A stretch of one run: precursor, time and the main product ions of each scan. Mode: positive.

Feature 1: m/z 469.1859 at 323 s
Large: [469.1849]
Medium: [125.0966 129.1011 139.0095 164.0732 171.0546 187.0117 202.0653 214.1284 277.1434 279.1654 298.1737 331.1738 395.3143]

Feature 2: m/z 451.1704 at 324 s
Large: [451.1698]
Medium: [95.0885 110.0701 135.1181 161.0056 161.1367 167.0927 184.0713 195.0945 237.2183 239.0351 295.1975 311.2576 312.2651]

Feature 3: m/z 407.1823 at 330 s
Large: [407.1792]
Medium: [119.0834 125.0032 163.0575 174.9530 184.0735 240.1024 264.2618 266.0713 281.1852 320.1971 337.1942 343.1797 366.0308]

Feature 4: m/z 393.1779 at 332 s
Large: [393.1790]
Medium: [163.1159 184.0733 196.0813 251.0803 252.2422 277.0441 289.1742 301.0087 329.8582 373.9658 391.2068]
Small: [133.0858 238.9687]

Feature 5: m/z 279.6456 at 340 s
Large: [136.9300 162.9450 184.0718]
Medium: [104.1061 112.9905 118.9193 124.9996 131.0005 154.9407 166.0605 180.9553 185.0741 192.9557 198.9652]

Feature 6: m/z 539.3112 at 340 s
Large: [104.1066 483.2466]
Medium: [146.9806 184.0712 212.0484 240.0977 337.2042 337.2723 473.1944 484.2495 502.2539 502.3281]
Small: [455.1877 474.1986]

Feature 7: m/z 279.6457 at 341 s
Large: [104.1062 112.9891 136.9297 162.9453 184.0729]
Medium: [118.9202 124.9967 135.9205 149.0223 166.0601 180.9544 192.9561 198.9655 210.9661]

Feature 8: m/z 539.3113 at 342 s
Large: [104.1066 337.2710 483.2453]
Medium: [146.9816 181.0792 184.0707 338.2772 367.1862 431.1775 437.2011 449.1931 473.1972 484.2496 502.3310]

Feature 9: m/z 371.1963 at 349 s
Large: [175.0144 315.1333]
Medium: [176.0177 187.0125 229.0600 231.0753 259.0713 316.1348]
Small: [98.9854 147.1169 193.0235 232.0823 241.0637 260.0715]

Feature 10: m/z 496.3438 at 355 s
Large: [104.1074 184.0749]
Medium: [124.9999 166.0621 185.0760 313.2729 478.3282 496.3407]
Small: [105.1100 186.0764 258.1092 479.3315]

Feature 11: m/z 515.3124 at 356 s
Large: [104.1066 313.2717 459.2467]
Medium: [146.9810 184.0726 449.1963 460.2506 478.3272 515.3102]
Small: [162.9451 180.9575 240.0987 415.2208 478.2562]

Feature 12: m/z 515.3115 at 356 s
Large: [104.1063 459.2462]
Medium: [146.9812 184.0716 313.2721 460.2491 478.3271]
Small: [105.1100 180.9551 198.9679 314.2781 478.2537 479.3340 515.3112]

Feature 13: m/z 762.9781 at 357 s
Large: [104.1063 184.0720]
Medium: [216.9298 313.2738 316.1161 365.2645 459.2475 478.3248 481.7102 485.2373 496.3296 497.3455 531.7889 760.5745]

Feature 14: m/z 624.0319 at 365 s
Large: [622.0282]
Medium: [540.0040]
Small: [393.9684 413.9756 415.9693 455.9860 475.9919 477.9873 558.0137 624.0326]

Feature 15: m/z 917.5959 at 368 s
Large: [339.2882 438.2963 480.3075]
Medium: [266.2827 284.2928 308.2936 340.2911 419.2532 420.2837 439.2986 462.2967 463.2975 481.3094]
Small: [216.0630]

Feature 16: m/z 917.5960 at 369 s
Large: [339.2878 438.2959 480.3072]
Medium: [216.0625 266.2825 284.2931 308.2932 340.2906 419.2517 420.2832 439.2989 462.2955 463.2987 481.3076]

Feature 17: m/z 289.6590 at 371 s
Large: [184.0730 240.0998 256.0033]
Medium: [125.0009 136.9301 140.9914 162.9447 180.9581 196.9293 199.9364 213.9391 223.9972 228.9409 269.0078]

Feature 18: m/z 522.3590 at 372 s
Large: [104.1074 184.0747]
Medium: [124.9997 185.0760 339.2880 504.3432 522.3562]
Small: [166.0619 258.1092 505.3460]

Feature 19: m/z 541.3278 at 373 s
Large: [104.1064 485.2620]
Medium: [146.9808 184.0717 339.2876 475.2098 486.2641 504.3428]
Small: [162.9472 240.0987 321.2061 339.2183 340.2880 504.2707]

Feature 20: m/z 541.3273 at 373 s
Large: [104.1067 485.2618]
Medium: [146.9809 339.2865 486.2640 504.3397]
Small: [105.1097 162.9444 240.0985 321.2080 475.2101 504.2758 505.3430 511.7897]

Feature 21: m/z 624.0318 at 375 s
Large: [622.0283]
Medium: [540.0037]
Small: [393.9696 413.9757 455.9853 475.9921 477.9876 558.0142 624.0319]

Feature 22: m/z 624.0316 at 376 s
Large: [622.0281]
Medium: [477.9868 540.0044]
Small: [393.9692 413.9756 455.9850 475.9914 558.0139 624.0312]

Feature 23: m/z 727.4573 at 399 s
Large: [727.4578]
Medium: [184.0732]
Small: [240.0958 248.2077 339.2856 340.3138 354.1270 380.0743 420.1893 423.7131 509.2062 518.7463 622.0205 681.2485]

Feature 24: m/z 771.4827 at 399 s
Large: [771.4833]
Medium: [184.0706]
Small: [107.0875 133.0843 158.9715 165.0894 235.1166 375.2457 439.0875 463.2401 524.3617 559.2859 633.5772 672.2767]

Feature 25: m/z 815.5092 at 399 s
Large: [184.0728 815.5065]
Medium: [419.1796 629.5429]
Small: [124.9959 133.0823 136.0885 149.0900 151.9065 185.0755 207.9955 209.0080 490.7218 633.5695]

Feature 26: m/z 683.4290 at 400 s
Large: [683.4298]
Small: [140.0703 177.1236 184.0735 205.0895 275.2010 294.2599 342.3055 419.2242 489.5072 495.7013 497.8144 605.0267 622.0258]

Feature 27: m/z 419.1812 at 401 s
Large: [419.1815]
Medium: [142.0572 149.0255 171.0641 190.0495 251.0493 267.0644 285.1076 313.2002 329.8115 334.1176 353.9550 372.9659 417.2599]

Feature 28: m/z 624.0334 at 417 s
Large: [622.0284]
Medium: [477.9871 540.0042]
Small: [331.9527 393.9695 455.9858 475.9922 558.0146 624.0306]

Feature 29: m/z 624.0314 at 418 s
Large: [622.0287]
Medium: [540.0040]
Small: [393.9683 455.9855 475.9915 477.9883 558.0143 624.0312]

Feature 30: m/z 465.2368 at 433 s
Large: [465.2336]
Medium: [294.3127 309.1206 353.1017 409.1721 463.3024]
Small: [151.0159 161.0971 201.0063 217.1375 224.1260 310.3253 316.9469 410.1744]

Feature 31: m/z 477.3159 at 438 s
Large: [477.3144]
Medium: [98.0330 120.9736 154.0849 154.9645 181.0284 221.1277 227.7504 233.1699 249.1829 323.0060 357.2359 419.1183 434.3228]

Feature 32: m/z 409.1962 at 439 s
Large: [184.0722 264.2688]
Medium: [120.0898 135.1809 147.0798 175.1476 190.9190 191.0261 220.2240 265.2757 293.1901 306.2316 349.1827 391.3064]

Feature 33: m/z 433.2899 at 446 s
Large: [433.2905]
Medium: [130.9984 157.0575 171.0762 194.8891 239.9509 257.1753 311.3104 321.2387 324.2576 339.2090 375.1725 408.1467 417.2485]

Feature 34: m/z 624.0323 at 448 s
Large: [622.0286]
Medium: [540.0049]
Small: [331.9526 393.9684 455.9856 475.9910 477.9887 558.0152]

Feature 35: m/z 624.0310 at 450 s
Large: [622.0284]
Medium: [477.9875 540.0036]
Small: [393.9692 413.9753 415.9706 455.9848 475.9922 558.0150 624.0306]

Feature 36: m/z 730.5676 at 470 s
Large: [184.0720 339.2870]
Medium: [104.1114 149.0609 294.3153 337.2681 340.2921 392.2935 399.6536 485.3380 499.5279 513.3275 605.3790 623.0787]

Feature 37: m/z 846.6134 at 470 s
Large: [184.0715 661.6074 662.6116]
Medium: [149.1298 158.9639 308.2979 335.0919 353.2708 402.9507 437.9676 507.2925 561.8130 597.8120 605.5383]

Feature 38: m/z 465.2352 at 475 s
Large: [465.2332]
Medium: [121.0983 184.0704 189.0095 203.9666 209.0827 228.1346 259.0722 285.1825 294.3122 303.1749 353.1045 353.8353 409.1739]

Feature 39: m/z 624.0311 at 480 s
Large: [622.0283]
Medium: [540.0039]
Small: [393.9697 413.9753 455.9861 475.9916 477.9872 558.0150 624.0312]

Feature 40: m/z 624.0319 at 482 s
Large: [622.0289]
Medium: [477.9883 540.0045]
Small: [393.9691 455.9861 475.9917 558.0146 624.0316]

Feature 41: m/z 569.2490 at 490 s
Large: [569.2471]
Medium: [238.9973 252.1286 258.9283 259.0850 309.1808 322.2313 365.2469 391.1517 418.9434 421.3029 435.1779 436.3427 564.0674]

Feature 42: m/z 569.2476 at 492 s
Large: [309.1815 365.2458 366.2508 569.2508]
Medium: [135.0816 215.0680 216.0758 226.1215 279.1689 369.2399 421.3096 466.2634 494.2643 550.3224]

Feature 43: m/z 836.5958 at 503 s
Large: [184.0719]
Medium: [124.9999 185.0742 264.2661 341.3114 483.7891 622.0076 654.6090 678.4810 778.6295]
Small: [137.1269 653.6064 679.4622 718.5027]

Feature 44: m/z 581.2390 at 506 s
Large: [179.1062 469.1180 525.1763 581.2381]
Medium: [163.0133 219.1723 227.0521 239.0437 295.1116 301.1355 337.0224 393.0864 394.0853 526.1854]

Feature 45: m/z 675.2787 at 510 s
Large: [184.0717 675.2795]
Medium: [124.9971 409.1742 471.1293]
Small: [127.1705 130.0627 331.2894 339.1357 363.2522 374.7259 472.1772 524.3752 597.8800]

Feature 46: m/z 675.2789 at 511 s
Large: [675.2798]
Medium: [184.0709]
Small: [104.1033 149.1458 191.1086 197.9814 250.9337 319.2835 351.2454 367.1916 411.2205 471.1373 472.1470 485.0316]

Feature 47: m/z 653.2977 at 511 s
Large: [181.0240 369.1797 597.2339 653.2986]
Medium: [175.0135 184.0728 257.0541 337.3070 367.1678 370.1857 373.2088 541.1651 597.3219 598.2422]

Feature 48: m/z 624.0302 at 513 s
Large: [622.0284]
Medium: [477.9877 540.0044]
Small: [393.9683 413.9747 455.9855 475.9917 558.0151 624.0325]

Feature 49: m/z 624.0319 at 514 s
Large: [622.0290]
Medium: [477.9875 540.0045]
Small: [331.9526 393.9683 413.9745 415.9710 455.9869 475.9900 558.0145 624.0314]

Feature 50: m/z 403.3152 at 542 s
Large: [403.3160]
Medium: [95.9306 98.9819 116.9703 117.9584 126.9677 131.9738 167.0026 172.9761 184.0713 246.9120 254.9231 264.2666 347.2896]

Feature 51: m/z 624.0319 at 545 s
Large: [622.0286]
Medium: [540.0044]
Small: [393.9688 455.9851 475.9927 477.9866 558.0143 624.0323]

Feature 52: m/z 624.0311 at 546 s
Large: [622.0283]
Medium: [477.9870 540.0044]
Small: [393.9688 455.9854 475.9919 558.0154 624.0320]

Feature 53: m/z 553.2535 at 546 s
Large: [553.2540]
Medium: [419.1786]
Small: [120.0897 184.0731 257.2462 295.1896 301.2160 313.2038 315.2435 331.2115 332.2229 380.3956 420.1841 423.5122]

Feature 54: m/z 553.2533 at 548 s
Large: [553.2535]
Medium: [313.2039]
Small: [146.0594 184.0751 257.2420 295.1843 339.3589 367.3247 371.6959 412.3052 417.3172 419.1770 419.2322 421.2572]

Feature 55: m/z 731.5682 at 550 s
Large: [184.0713 339.2870 340.2885]
Medium: [114.0956 127.1502 163.1463 236.8967 265.2560 307.2932 337.2660 341.2979 392.2928 589.5516 591.5685]

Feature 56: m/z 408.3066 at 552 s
Large: [184.0720 264.2665]
Medium: [104.1072 124.9981 185.0738 250.1726 265.2694]
Small: [86.0979 129.9901 135.1162 139.1290 149.0957 184.1118 368.3885]

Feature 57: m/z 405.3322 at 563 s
Large: [184.0724 264.2665 405.3310]
Medium: [114.0913 125.0004 185.0757 220.0234 239.0278 250.1828 265.2733 321.2074 339.2165 357.2332 403.2434]

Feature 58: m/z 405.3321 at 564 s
Large: [184.0718 264.2664]
Medium: [124.9999 133.0653 166.0612 185.0763 265.2701 321.2151 339.2200 357.2330 405.3332]
Small: [327.1560 368.3831 403.3149]

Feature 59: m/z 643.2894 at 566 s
Large: [643.2899]
Medium: [101.0633 128.1542 161.1013 176.1091 184.0722 264.2700 268.1764 314.0801 345.1528 640.3212]
Small: [223.0710 274.0908 405.2391]

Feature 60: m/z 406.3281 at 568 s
Large: [184.0725 264.2667]
Medium: [124.9994 140.9827 185.0759 186.0750 265.2697 360.3192 361.3297 406.3320]
Small: [98.9852 150.9818 235.1379 266.2737]

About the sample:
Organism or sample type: Homo sapiens
Acquired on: maXis
Study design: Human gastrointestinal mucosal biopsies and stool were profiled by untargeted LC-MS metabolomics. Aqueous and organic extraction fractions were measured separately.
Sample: material: gastrointestinal mucosal biopsy or stool; method: organic extract, maXis
Data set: Human dataset
Accession: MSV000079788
